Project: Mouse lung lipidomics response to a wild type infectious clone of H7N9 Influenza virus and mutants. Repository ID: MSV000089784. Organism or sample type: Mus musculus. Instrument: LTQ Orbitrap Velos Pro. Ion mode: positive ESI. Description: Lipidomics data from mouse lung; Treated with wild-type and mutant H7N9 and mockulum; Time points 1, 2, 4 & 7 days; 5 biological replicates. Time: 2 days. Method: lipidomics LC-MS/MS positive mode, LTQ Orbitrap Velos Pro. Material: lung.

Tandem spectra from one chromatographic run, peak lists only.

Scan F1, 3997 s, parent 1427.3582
576.6191 11; 577.7339 40; 579.6743 17; 757.6306 8; 833.7136 9; 851.6366 100; 852.5411 11; 1195.2516 8; 1273.2628 8; 1410.3936 19

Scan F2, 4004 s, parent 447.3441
85.1065 16; 99.0699 14; 141.0638 70; 148.9624 6; 289.0659 100; 307.1371 27; 431.1371 12

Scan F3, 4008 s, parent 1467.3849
735.5297 48; 873.9520 66; 875.8788 62; 1211.5760 52; 1275.4885 34; 1277.0580 36; 1307.3403 51; 1379.3234 55; 1419.5740 83; 1449.6310 100

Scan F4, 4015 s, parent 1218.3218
311.0497 94; 312.0844 45; 355.0052 100; 371.0640 64; 385.2413 40; 429.0447 45; 430.1093 36; 607.2176 39; 608.2028 49; 682.2213 36

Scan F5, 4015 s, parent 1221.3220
281.1200 51; 311.0280 85; 313.1752 55; 342.0694 46; 355.1180 68; 429.1912 100; 430.1432 91; 431.0670 58; 503.3157 54; 683.2236 49

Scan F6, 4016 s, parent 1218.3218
281.0471 32; 311.0899 77; 341.0309 28; 355.0688 100; 385.1827 52; 429.1147 62; 459.2175 49; 607.2481 48; 829.2794 43; 903.2544 31

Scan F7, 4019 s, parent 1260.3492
699.1329 74; 895.8860 44; 968.8378 56; 1081.8267 57; 1136.8232 88; 1177.5190 55; 1186.2889 66; 1198.1603 48; 1200.0465 100; 1203.2476 90

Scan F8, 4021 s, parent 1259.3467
837.9158 45; 925.8691 23; 1013.8969 24; 1164.2987 26; 1169.3793 23; 1199.2301 25; 1200.1299 21; 1223.0938 32; 1241.2349 100; 1242.2771 37

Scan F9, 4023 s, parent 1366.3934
1110.1152 34; 1120.1224 28; 1175.9679 26; 1206.0425 39; 1266.4655 26; 1289.1232 30; 1306.4999 63; 1308.8972 72; 1348.3247 100; 1350.3905 28

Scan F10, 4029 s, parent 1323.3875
163.0599 9; 223.0619 11; 237.0779 100; 238.0782 22; 317.9641 6; 487.4260 6; 496.0271 8; 1122.5791 6; 1263.1678 7; 1298.1024 18

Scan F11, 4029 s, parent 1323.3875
145.8786 7; 163.0596 10; 237.0782 100; 238.0801 16; 299.0549 7; 311.0988 7; 433.7191 6; 548.1943 7; 1263.0653 7; 1298.1674 12

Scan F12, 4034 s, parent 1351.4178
608.1948 14; 785.5753 22; 898.0250 31; 1053.4175 31; 1259.5165 12; 1274.5753 28; 1275.3884 100; 1293.2517 16; 1318.8986 17; 1334.3022 31

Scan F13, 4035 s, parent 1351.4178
311.3394 13; 411.1587 8; 1053.3865 11; 1080.1830 11; 1089.6577 8; 1160.2388 22; 1273.6420 44; 1274.5115 100; 1292.5549 9; 1333.3663 12

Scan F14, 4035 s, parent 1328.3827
1056.4242 3; 1057.4119 3; 1278.1808 7; 1279.3438 100

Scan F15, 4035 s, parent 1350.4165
471.2633 7; 620.2782 6; 1051.4020 12; 1272.7920 17; 1273.4668 100; 1274.1661 7; 1287.3361 8; 1317.7195 8; 1331.4771 6; 1332.2437 13

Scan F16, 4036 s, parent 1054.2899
149.0442 65; 221.0835 76; 225.0419 53; 239.0939 37; 281.0500 57; 285.0085 41; 299.0606 77; 341.0167 37; 355.0685 100; 359.0273 62

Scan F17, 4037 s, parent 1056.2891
149.0440 100; 221.0830 91; 225.0415 59; 239.0934 43; 281.0497 62; 285.0078 46; 299.0602 82; 355.0678 94; 356.0686 43; 359.0265 51

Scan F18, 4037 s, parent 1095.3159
341.1046 66; 491.3281 59; 937.7086 41; 977.1517 31; 996.7305 36; 1023.8499 50; 1035.1534 31; 1036.2133 97; 1038.9623 57; 1078.4871 100

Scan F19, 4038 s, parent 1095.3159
464.3889 32; 622.3055 70; 795.0710 30; 901.8987 37; 961.0692 30; 1006.8684 37; 1034.9799 36; 1059.0663 39; 1077.0984 100; 1078.0428 50

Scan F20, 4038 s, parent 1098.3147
267.0389 46; 341.2064 49; 355.0831 92; 415.0585 40; 429.1385 25; 445.2586 84; 945.8588 27; 975.8545 33; 1038.2667 100; 1080.1200 38

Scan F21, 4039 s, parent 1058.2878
281.0331 50; 282.0109 29; 283.0157 34; 355.0783 77; 356.1663 72; 357.0546 100; 358.0677 31; 429.0640 25; 431.1137 47; 505.1306 36

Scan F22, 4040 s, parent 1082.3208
355.0911 62; 429.0923 100; 994.1013 22; 1019.6937 23; 1022.0028 37; 1022.8440 21; 1024.1306 39; 1036.9886 29; 1064.1848 26; 1065.1042 38

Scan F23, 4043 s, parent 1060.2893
282.9644 30; 355.0328 34; 356.0291 35; 357.0564 59; 358.0157 41; 358.9792 31; 431.0365 29; 432.0856 22; 505.1089 23; 1060.2850 100

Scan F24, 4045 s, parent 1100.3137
355.0331 100; 829.3038 40; 959.9840 37; 982.6035 97; 1004.3228 63; 1023.3986 77; 1039.7404 45; 1051.4606 94; 1065.3809 34; 1082.1415 55

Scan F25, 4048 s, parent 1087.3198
341.1607 42; 503.1845 37; 506.2774 40; 577.7464 39; 604.5751 39; 697.8657 41; 925.0216 48; 988.3076 34; 996.0576 34; 1069.0592 100

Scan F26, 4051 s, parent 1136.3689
889.7489 17; 952.9968 17; 1073.8448 14; 1076.1680 17; 1077.0494 40; 1078.0464 19; 1094.6896 32; 1102.0061 14; 1119.3228 100; 1120.1566 57

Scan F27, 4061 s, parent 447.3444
99.1048 17; 141.0893 70; 148.9805 6; 287.9124 3; 289.1390 100; 307.1913 36; 431.1318 10

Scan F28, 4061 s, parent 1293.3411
138.9145 5; 223.0635 10; 224.1146 5; 229.0745 5; 237.0780 100; 238.0791 15; 239.0759 9; 547.4645 6; 776.0618 6; 1263.0432 5

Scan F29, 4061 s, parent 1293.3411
281.0940 56; 311.0604 84; 312.1310 35; 355.0641 100; 429.0980 42; 459.2427 46; 505.1947 35; 681.2568 43; 978.3796 49; 979.3331 36

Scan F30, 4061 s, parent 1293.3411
97.8974 5; 223.0624 12; 237.0778 100; 238.0772 16; 311.1002 6; 392.2710 5; 987.7128 5; 1155.6031 5; 1176.9634 6; 1252.2941 5
